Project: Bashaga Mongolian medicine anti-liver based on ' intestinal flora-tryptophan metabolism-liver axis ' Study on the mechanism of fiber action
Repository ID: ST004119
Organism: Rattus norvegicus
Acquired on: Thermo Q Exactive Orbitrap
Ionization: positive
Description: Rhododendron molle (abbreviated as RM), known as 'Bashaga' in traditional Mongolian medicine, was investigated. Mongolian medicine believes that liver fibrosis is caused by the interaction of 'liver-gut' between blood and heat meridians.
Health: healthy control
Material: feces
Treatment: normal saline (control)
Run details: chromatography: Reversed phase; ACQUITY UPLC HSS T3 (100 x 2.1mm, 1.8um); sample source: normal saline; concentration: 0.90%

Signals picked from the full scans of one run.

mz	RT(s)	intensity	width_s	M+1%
564.3323	410	8.9e5	9	43
599.3692	410	7.5e5	11	-
147.1170	410	5.4e5	11	-
248.1487	410	5.4e5	11	-
133.1015	410	5.1e5	11	-
174.0552	410	4.8e5	9	-
273.1852	410	4.6e5	11	-
529.2494	410	4.1e5	9	-
159.1171	410	3.6e5	11	-
546.3224	410	3.3e5	11	31
568.3395	410	3.2e5	13	-
675.3200	410	2.6e5	22	-
177.1275	410	2.3e5	17	-
165.0913	410	2.3e5	15	-
189.1275	410	2.0e5	13	-
515.3716	410	1.9e5	87	-
453.3363	410	1.7e5	15	-
287.2005	410	1.6e5	9	-
229.1589	410	1.4e5	11	-
405.3152	410	1.3e5	13	-
151.1120	410	1.3e5	26	-
203.1432	410	1.2e5	20	-
217.1590	410	1.1e5	26	-
408.3109	412	1.7e6	7	29
413.2664	412	6.5e5	7	-
371.2405	412	6.4e5	11	-
331.2480	412	4.9e5	9	-
832.4538	412	4.4e5	19	56
358.3314	412	2.4e5	9	-
302.1860	412	2.4e5	24	45
128.0498	412	2.2e5	9	-
603.3643	412	2.0e5	22	-
513.3559	412	1.9e5	22	-
922.5276	412	1.7e5	11	-
174.9536	412	1.0e5	33	-
223.1330	412	9.1e4	30	-
427.3576	414	1.8e6	11	28
542.3210	414	1.3e6	9	-
139.0181	414	1.1e6	159	-
277.2164	414	9.5e5	20	-
